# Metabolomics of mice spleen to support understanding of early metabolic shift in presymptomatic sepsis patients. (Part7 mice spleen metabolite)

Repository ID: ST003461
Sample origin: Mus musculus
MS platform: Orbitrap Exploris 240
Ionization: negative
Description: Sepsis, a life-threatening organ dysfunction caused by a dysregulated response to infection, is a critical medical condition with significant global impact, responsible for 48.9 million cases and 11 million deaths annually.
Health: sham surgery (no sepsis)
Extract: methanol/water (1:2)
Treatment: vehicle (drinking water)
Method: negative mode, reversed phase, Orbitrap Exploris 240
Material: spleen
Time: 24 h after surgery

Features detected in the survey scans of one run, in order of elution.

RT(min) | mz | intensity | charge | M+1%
5.87 | 446.980 | 1.9e5 | - | -
5.87 | 233.097 | 1.8e5 | - | -
5.87 | 369.037 | 1.4e5 | - | -
5.87 | 524.152 | 1.1e5 | - | -
5.87 | 436.951 | 7.2e4 | - | -
5.87 | 305.081 | 5.4e4 | - | -
5.87 | 514.968 | 4.9e4 | - | -
5.87 | 314.027 | 4.9e4 | - | -
5.87 | 399.273 | 4.7e4 | - | -
5.88 | 304.130 | 3.8e5 | 1 | 21
5.88 | 345.128 | 3.0e5 | 1 | 12
5.88 | 322.020 | 1.4e5 | - | -
5.88 | 331.060 | 1.3e5 | - | -
5.88 | 299.123 | 7.0e4 | - | -
5.88 | 333.060 | 4.8e4 | - | -
5.90 | 393.191 | 3.4e5 | 1 | 18
5.90 | 420.210 | 2.2e5 | - | -
5.90 | 356.000 | 1.7e5 | - | -
5.90 | 357.997 | 1.0e5 | - | -
5.90 | 357.214 | 9.2e4 | - | -
5.90 | 321.031 | 8.4e4 | - | -
5.90 | 357.007 | 6.1e4 | - | -
5.90 | 416.165 | 5.2e4 | - | -
5.91 | 279.084 | 3.7e5 | - | -
5.91 | 352.164 | 1.0e5 | - | -
5.91 | 193.877 | 9.9e4 | - | -
5.91 | 221.842 | 9.3e4 | - | -
5.91 | 846.375 | 8.2e4 | - | -
5.91 | 391.199 | 6.1e4 | - | -
5.91 | 338.149 | 5.2e4 | - | -
5.92 | 215.868 | 3.8e5 | - | -
5.92 | 125.873 | 3.4e5 | - | -
5.92 | 217.866 | 2.4e5 | - | -
5.92 | 127.870 | 2.0e5 | - | -
5.92 | 229.874 | 1.9e5 | - | -
5.92 | 172.868 | 1.5e5 | - | -
5.92 | 219.845 | 1.3e5 | - | -
5.92 | 430.181 | 1.1e5 | - | -
5.92 | 207.837 | 1.1e5 | - | -
5.92 | 424.007 | 1.0e5 | - | -
5.92 | 205.840 | 9.6e4 | - | -
5.92 | 167.928 | 9.5e4 | - | -
5.92 | 413.978 | 8.6e4 | - | -
5.92 | 123.902 | 7.9e4 | - | -
5.92 | 213.915 | 5.8e4 | - | -
5.92 | 201.889 | 4.9e4 | - | -
5.94 | 311.107 | 3.0e5 | 1 | 15
5.94 | 284.125 | 2.8e5 | - | -
5.94 | 343.130 | 2.4e5 | - | -
5.94 | 488.053 | 5.7e4 | - | -
5.94 | 456.030 | 5.5e4 | - | -
5.94 | 358.198 | 5.0e4 | - | -
5.94 | 446.001 | 4.5e4 | - | -
5.95 | 172.991 | 4.2e5 | - | -
5.95 | 286.177 | 4.0e5 | 1 | 12
5.95 | 354.021 | 3.3e5 | - | -
5.95 | 276.102 | 2.3e5 | - | -
5.95 | 356.018 | 2.3e5 | - | -
5.95 | 459.319 | 2.1e5 | - | -
5.95 | 355.028 | 1.7e5 | 1 | 11
5.95 | 329.081 | 1.5e5 | - | -
5.95 | 319.052 | 1.3e5 | - | -
5.95 | 312.079 | 1.0e5 | - | -
5.95 | 244.076 | 8.7e4 | - | -
5.95 | 297.143 | 7.5e4 | - | -
5.95 | 328.073 | 7.1e4 | - | -
5.95 | 475.011 | 7.0e4 | - | -
5.95 | 372.083 | 6.8e4 | - | -
5.95 | 331.081 | 6.7e4 | - | -
5.95 | 343.149 | 6.4e4 | - | -
5.95 | 727.343 | 6.3e4 | - | -
5.95 | 318.044 | 5.2e4 | - | -
5.95 | 370.084 | 5.0e4 | - | -
5.96 | 400.170 | 1.3e5 | - | -
5.96 | 664.348 | 1.2e5 | 2 | 46
5.96 | 322.154 | 1.0e5 | - | -
5.96 | 332.183 | 6.7e4 | - | -
5.96 | 412.220 | 4.7e4 | - | -
5.96 | 421.210 | 4.5e4 | - | -
5.97 | 332.147 | 3.2e5 | 1 | 16
5.97 | 835.433 | 3.0e5 | 1 | 44
5.97 | 323.125 | 1.2e5 | - | -
5.97 | 380.194 | 1.1e5 | - | -
5.97 | 314.136 | 8.5e4 | - | -
5.97 | 334.189 | 8.1e4 | - | -
5.97 | 359.183 | 5.9e4 | - | -
5.97 | 328.188 | 5.5e4 | - | -
5.97 | 405.144 | 4.9e4 | - | -
5.98 | 373.123 | 3.3e5 | - | -
5.98 | 241.119 | 2.9e5 | - | -
5.98 | 358.047 | 2.1e5 | - | -
5.98 | 313.049 | 1.7e5 | - | -
5.98 | 281.112 | 1.4e5 | - | -
5.98 | 348.018 | 1.1e5 | - | -
5.98 | 349.026 | 9.6e4 | - | -
5.98 | 383.995 | 7.4e4 | - | -
5.98 | 481.242 | 7.3e4 | - | -
5.98 | 385.992 | 4.6e4 | - | -
5.98 | 458.980 | 4.6e4 | - | -
5.98 | 413.204 | 4.5e4 | - | -
6.00 | 868.413 | 1.2e5 | 2 | 89
6.00 | 444.196 | 9.3e4 | - | -
6.00 | 408.178 | 6.6e4 | - | -
6.00 | 350.172 | 5.9e4 | - | -
6.01 | 267.081 | 2.7e5 | - | -
6.01 | 643.379 | 6.7e4 | - | -
6.01 | 355.969 | 5.8e4 | - | -
6.01 | 391.946 | 5.6e4 | - | -
6.02 | 130.087 | 3.3e5 | - | -
6.02 | 344.031 | 2.2e5 | - | -
6.02 | 267.096 | 1.7e5 | - | -
6.02 | 345.039 | 1.3e5 | - | -
6.02 | 334.003 | 1.0e5 | - | -
6.02 | 299.034 | 9.7e4 | - | -
6.02 | 210.077 | 9.7e4 | - | -
6.02 | 335.011 | 8.3e4 | - | -
6.02 | 413.027 | 5.5e4 | - | -
6.02 | 471.207 | 5.1e4 | - | -
6.03 | 300.193 | 3.7e5 | 1 | 12
6.03 | 332.125 | 3.5e5 | 1 | 20
6.03 | 706.390 | 3.0e5 | 1 | 33
6.03 | 875.428 | 1.9e5 | 1 | 49
6.03 | 414.186 | 1.6e5 | - | -
6.03 | 291.102 | 1.3e5 | - | -
6.03 | 651.782 | 1.2e5 | 2 | 55
6.03 | 343.199 | 1.2e5 | - | -
6.03 | 399.111 | 9.5e4 | - | -
6.03 | 336.170 | 7.2e4 | - | -
6.03 | 477.128 | 6.3e4 | - | -
6.03 | 457.192 | 5.8e4 | - | -
6.03 | 338.149 | 5.6e4 | - | -
6.03 | 628.829 | 5.3e4 | - | -
6.03 | 405.095 | 4.6e4 | - | -
6.04 | 308.125 | 3.7e5 | 1 | 16
6.04 | 542.281 | 1.2e5 | 1 | 18
6.04 | 240.135 | 9.8e4 | - | -
6.04 | 308.138 | 6.6e4 | - | -
6.04 | 422.118 | 5.1e4 | - | -
6.04 | 371.230 | 4.5e4 | - | -
6.05 | 199.109 | 3.5e5 | - | -
6.05 | 464.265 | 1.8e5 | - | -
6.05 | 357.961 | 1.7e5 | - | -
6.05 | 648.354 | 1.6e5 | 2 | 57
6.05 | 319.097 | 1.5e5 | - | -
6.05 | 323.982 | 1.5e5 | - | -
6.05 | 491.284 | 1.3e5 | - | -
6.05 | 359.958 | 1.2e5 | - | -
6.05 | 287.016 | 1.1e5 | - | -
6.05 | 474.294 | 9.3e4 | - | -
6.05 | 428.288 | 8.0e4 | - | -
6.05 | 466.262 | 6.9e4 | - | -
6.05 | 367.990 | 5.5e4 | - | -
6.06 | 339.992 | 2.2e5 | - | -
6.06 | 129.056 | 2.2e5 | - | -
6.06 | 594.761 | 2.1e5 | 2 | 68
6.06 | 351.028 | 1.7e5 | - | -
6.06 | 679.390 | 1.6e5 | 1 | 48
6.06 | 322.993 | 1.5e5 | - | -
6.06 | 341.000 | 1.3e5 | - | -
6.06 | 538.119 | 1.3e5 | - | -
6.06 | 639.348 | 9.0e4 | - | -
6.06 | 376.976 | 7.6e4 | - | -
6.06 | 353.029 | 7.6e4 | - | -
6.06 | 269.073 | 7.6e4 | - | -
6.06 | 407.144 | 6.2e4 | - | -
6.06 | 357.214 | 5.9e4 | - | -
6.06 | 419.016 | 5.6e4 | - | -
6.06 | 373.173 | 5.3e4 | - | -
6.06 | 947.522 | 5.1e4 | - | -
6.06 | 438.073 | 4.8e4 | - | -
6.07 | 350.021 | 3.8e5 | - | -
6.07 | 365.097 | 2.9e5 | - | -
6.07 | 348.160 | 1.4e5 | - | -
6.07 | 581.256 | 1.2e5 | - | -
6.07 | 375.969 | 1.1e5 | - | -
6.07 | 680.879 | 8.4e4 | - | -
6.07 | 581.321 | 8.2e4 | 1 | 35
6.07 | 377.965 | 7.9e4 | - | -
6.07 | 692.362 | 7.9e4 | 2 | 61
6.07 | 462.151 | 7.2e4 | - | -
6.07 | 344.183 | 6.2e4 | - | -
6.08 | 423.037 | 1.9e5 | - | -
6.08 | 392.108 | 1.7e5 | - | -
6.08 | 369.214 | 1.6e5 | - | -
6.08 | 413.009 | 1.2e5 | - | -
6.08 | 378.040 | 1.0e5 | - | -
6.08 | 346.102 | 7.9e4 | - | -
6.08 | 483.208 | 7.4e4 | - | -
6.10 | 331.061 | 2.1e5 | - | -
6.10 | 582.290 | 1.9e5 | - | -
6.10 | 741.359 | 1.3e5 | - | -
6.10 | 316.188 | 1.1e5 | - | -
6.10 | 367.037 | 1.0e5 | - | -
6.10 | 394.056 | 1.0e5 | - | -
6.10 | 171.012 | 9.4e4 | - | -
6.10 | 272.162 | 8.5e4 | - | -
6.11 | 465.097 | 2.1e5 | - | -
6.11 | 455.069 | 1.8e5 | - | -
6.11 | 366.180 | 1.7e5 | - | -
6.11 | 393.200 | 1.7e5 | - | -
6.11 | 475.126 | 1.6e5 | - | -
6.11 | 376.188 | 1.3e5 | - | -
6.11 | 356.199 | 6.4e4 | - | -
6.11 | 368.177 | 5.5e4 | - | -
6.11 | 467.094 | 5.3e4 | - | -
6.11 | 112.989 | 5.1e4 | - | -
6.12 | 357.251 | 2.6e5 | - | -
6.12 | 354.021 | 8.1e4 | - | -
6.12 | 437.053 | 7.3e4 | - | -
6.12 | 356.017 | 5.1e4 | - | -
6.13 | 396.022 | 2.7e5 | - | -
6.13 | 288.157 | 2.1e5 | - | -
6.13 | 366.015 | 1.5e5 | - | -
6.13 | 320.162 | 1.4e5 | - | -
6.13 | 315.117 | 1.1e5 | - | -
6.13 | 361.053 | 5.2e4 | - | -
6.14 | 375.121 | 2.1e5 | - | -
6.14 | 358.198 | 1.5e5 | - | -
6.14 | 394.198 | 1.2e5 | - | -
6.14 | 277.086 | 8.2e4 | - | -
6.14 | 419.043 | 5.8e4 | - | -
6.14 | 698.313 | 4.8e4 | - | -
6.14 | 156.103 | 4.6e4 | - | -
6.14 | 237.101 | 4.4e4 | - | -
6.15 | 348.005 | 4.1e5 | - | -
6.15 | 274.120 | 3.1e5 | - | -
6.15 | 360.029 | 2.7e5 | - | -
6.15 | 300.193 | 2.5e5 | - | -
6.15 | 374.097 | 2.2e5 | - | -
6.15 | 328.092 | 2.2e5 | - | -
6.15 | 394.998 | 1.9e5 | - | -
6.15 | 413.168 | 1.9e5 | - | -
6.15 | 491.291 | 1.3e5 | 1 | 24
6.15 | 505.230 | 1.3e5 | - | -
6.15 | 245.114 | 1.3e5 | - | -
6.15 | 286.177 | 1.2e5 | - | -
6.15 | 563.112 | 1.0e5 | - | -
6.15 | 629.316 | 1.0e5 | - | -
6.15 | 350.000 | 9.3e4 | - | -
6.15 | 875.421 | 9.1e4 | - | -
6.15 | 414.186 | 9.1e4 | - | -
6.15 | 396.995 | 6.8e4 | - | -
6.15 | 337.976 | 6.6e4 | - | -
6.15 | 428.017 | 5.1e4 | - | -
6.15 | 417.000 | 5.1e4 | 1 | 34
6.15 | 471.208 | 5.0e4 | - | -
6.15 | 205.035 | 4.6e4 | - | -
6.16 | 386.149 | 3.4e5 | 1 | 18
6.16 | 349.013 | 3.0e5 | - | -
6.16 | 396.178 | 1.9e5 | - | -
6.16 | 371.230 | 1.6e5 | - | -
6.16 | 319.052 | 1.2e5 | - | -
6.16 | 329.081 | 1.2e5 | - | -
6.16 | 271.070 | 1.1e5 | - | -
6.16 | 416.194 | 1.0e5 | - | -
6.16 | 385.257 | 1.0e5 | - | -
6.16 | 343.149 | 9.8e4 | - | -
6.16 | 338.984 | 9.5e4 | - | -
6.16 | 394.011 | 9.2e4 | - | -
6.16 | 378.167 | 8.4e4 | - | -
6.16 | 355.028 | 7.9e4 | - | -
6.16 | 297.143 | 7.7e4 | - | -
6.16 | 364.188 | 7.7e4 | - | -
6.16 | 431.288 | 7.1e4 | - | -
6.16 | 407.207 | 7.0e4 | - | -
6.16 | 500.310 | 6.0e4 | - | -
6.16 | 443.176 | 5.9e4 | - | -
6.16 | 370.084 | 5.8e4 | - | -
6.16 | 318.147 | 5.7e4 | - | -
6.16 | 357.024 | 5.5e4 | - | -
6.17 | 364.049 | 2.6e5 | - | -
6.17 | 346.210 | 1.7e5 | - | -
6.17 | 403.183 | 1.1e5 | - | -
6.17 | 300.204 | 1.0e5 | - | -
6.17 | 324.134 | 9.7e4 | - | -
6.17 | 145.051 | 9.3e4 | - | -
6.17 | 485.223 | 8.9e4 | - | -
6.17 | 366.046 | 8.4e4 | - | -
6.17 | 526.231 | 7.9e4 | - | -
6.17 | 322.141 | 6.7e4 | - | -
6.18 | 142.051 | 2.4e5 | - | -
6.18 | 148.044 | 2.0e5 | - | -
6.18 | 334.977 | 1.5e5 | - | -
6.18 | 453.226 | 1.1e5 | - | -
6.18 | 315.927 | 1.1e5 | - | -
6.18 | 279.951 | 8.5e4 | - | -
6.18 | 289.980 | 8.1e4 | - | -
6.18 | 317.924 | 6.1e4 | - | -
6.18 | 336.157 | 5.9e4 | - | -
6.18 | 495.282 | 5.3e4 | - | -
6.18 | 304.047 | 4.9e4 | - | -
6.20 | 359.974 | 2.5e5 | 1 | 38
6.20 | 590.124 | 2.4e5 | - | -
6.20 | 335.034 | 1.8e5 | - | -
6.20 | 432.153 | 1.5e5 | - | -
6.20 | 371.999 | 1.4e5 | - | -
6.20 | 303.096 | 1.4e5 | - | -
6.20 | 117.056 | 1.3e5 | - | -
6.20 | 325.005 | 1.2e5 | - | -
6.20 | 391.981 | 1.2e5 | - | -
6.20 | 620.135 | 1.2e5 | - | -
6.20 | 334.026 | 7.7e4 | - | -
6.20 | 337.034 | 7.1e4 | - | -
6.20 | 367.044 | 6.9e4 | - | -
6.20 | 371.083 | 5.7e4 | - | -
6.20 | 360.042 | 5.2e4 | - | -
6.20 | 243.033 | 5.1e4 | - | -
6.20 | 730.359 | 4.9e4 | - | -
6.20 | 351.078 | 4.4e4 | - | -
6.21 | 399.189 | 2.1e5 | 1 | 12
6.21 | 416.165 | 1.9e5 | 1 | 15
6.21 | 338.149 | 1.6e5 | - | -
6.21 | 389.984 | 1.6e5 | - | -
6.21 | 333.107 | 1.3e5 | - | -
6.21 | 562.214 | 1.3e5 | - | -
6.21 | 484.197 | 1.2e5 | - | -
6.21 | 542.283 | 9.8e4 | - | -
6.21 | 511.216 | 9.4e4 | - | -
6.21 | 746.422 | 8.7e4 | - | -
6.21 | 390.992 | 7.6e4 | - | -
6.21 | 775.326 | 7.5e4 | 2 | 75
6.21 | 568.299 | 7.2e4 | - | -
6.21 | 410.042 | 6.8e4 | - | -
6.21 | 400.013 | 5.8e4 | - | -
6.21 | 340.146 | 5.7e4 | - | -
6.21 | 328.117 | 5.4e4 | - | -
6.21 | 433.032 | 5.2e4 | - | -
6.21 | 401.094 | 5.1e4 | - | -
6.22 | 392.183 | 3.2e5 | - | -
6.22 | 514.214 | 2.5e5 | 1 | 25
6.22 | 386.155 | 1.9e5 | - | -
6.22 | 436.197 | 1.6e5 | - | -
6.22 | 259.130 | 1.4e5 | - | -
6.22 | 316.152 | 1.3e5 | - | -
6.22 | 400.220 | 9.8e4 | - | -
6.22 | 463.216 | 9.1e4 | - | -
6.22 | 470.310 | 6.3e4 | - | -
6.22 | 319.984 | 6.0e4 | - | -
6.22 | 274.986 | 5.8e4 | - | -
6.22 | 438.194 | 5.0e4 | - | -
6.23 | 330.167 | 8.1e4 | - | -
6.23 | 302.172 | 7.9e4 | - | -
6.23 | 429.160 | 4.7e4 | - | -
6.24 | 501.218 | 4.0e5 | 1 | 20
6.24 | 423.202 | 2.1e5 | - | -
6.24 | 790.390 | 1.2e5 | - | -
6.24 | 402.150 | 1.0e5 | - | -
6.24 | 450.221 | 1.0e5 | - | -
6.24 | 331.141 | 1.0e5 | - | -
6.24 | 387.225 | 7.4e4 | - | -
6.24 | 400.134 | 7.0e4 | - | -
6.24 | 373.209 | 6.5e4 | - | -
6.24 | 425.199 | 5.6e4 | - | -
6.24 | 450.149 | 5.5e4 | - | -
6.24 | 436.134 | 5.1e4 | - | -
6.25 | 215.869 | 2.2e5 | - | -
6.25 | 444.197 | 2.0e5 | - | -
6.25 | 498.342 | 1.3e5 | - | -
6.25 | 406.050 | 1.2e5 | - | -
6.25 | 322.141 | 8.6e4 | - | -
6.25 | 396.022 | 8.0e4 | - | -
6.25 | 368.177 | 5.3e4 | - | -
6.25 | 553.300 | 5.3e4 | 1 | 29
6.26 | 612.782 | 3.0e5 | 2 | 63
6.26 | 366.180 | 1.7e5 | - | -
6.26 | 127.870 | 1.4e5 | - | -
6.26 | 341.183 | 9.4e4 | - | -
6.26 | 389.183 | 8.5e4 | - | -
6.26 | 315.096 | 7.9e4 | - | -
6.26 | 387.189 | 7.5e4 | - | -
6.26 | 347.034 | 7.2e4 | - | -
6.26 | 275.104 | 5.9e4 | - | -
6.26 | 308.138 | 5.1e4 | - | -
6.26 | 382.175 | 5.0e4 | - | -
6.26 | 407.107 | 4.4e4 | - | -
6.27 | 538.300 | 2.9e5 | 1 | 26
6.27 | 805.926 | 1.8e5 | 2 | 87
6.27 | 814.350 | 1.3e5 | 1 | 43
6.27 | 458.299 | 1.2e5 | - | -
6.28 | 323.125 | 1.0e5 | - | -
6.28 | 301.081 | 1.0e5 | - | -
6.28 | 164.072 | 9.7e4 | - | -
6.28 | 379.024 | 6.7e4 | - | -
6.28 | 605.294 | 6.3e4 | - | -
6.28 | 644.305 | 4.8e4 | - | -
6.29 | 630.296 | 3.2e5 | 2 | 68
6.29 | 273.146 | 2.8e5 | 1 | 20
6.29 | 344.219 | 1.7e5 | - | -
6.29 | 372.214 | 1.7e5 | - | -
6.29 | 311.943 | 1.5e5 | - | -
6.29 | 358.198 | 1.3e5 | - | -
6.29 | 301.914 | 6.4e4 | - | -
6.29 | 338.149 | 6.2e4 | - | -
6.29 | 298.177 | 5.9e4 | - | -
6.29 | 820.935 | 5.8e4 | - | -
6.29 | 387.139 | 5.6e4 | - | -
6.29 | 332.165 | 4.4e4 | - | -
6.31 | 414.186 | 9.7e4 | - | -
6.31 | 775.318 | 9.1e4 | - | -
6.32 | 530.356 | 3.7e5 | 1 | 36
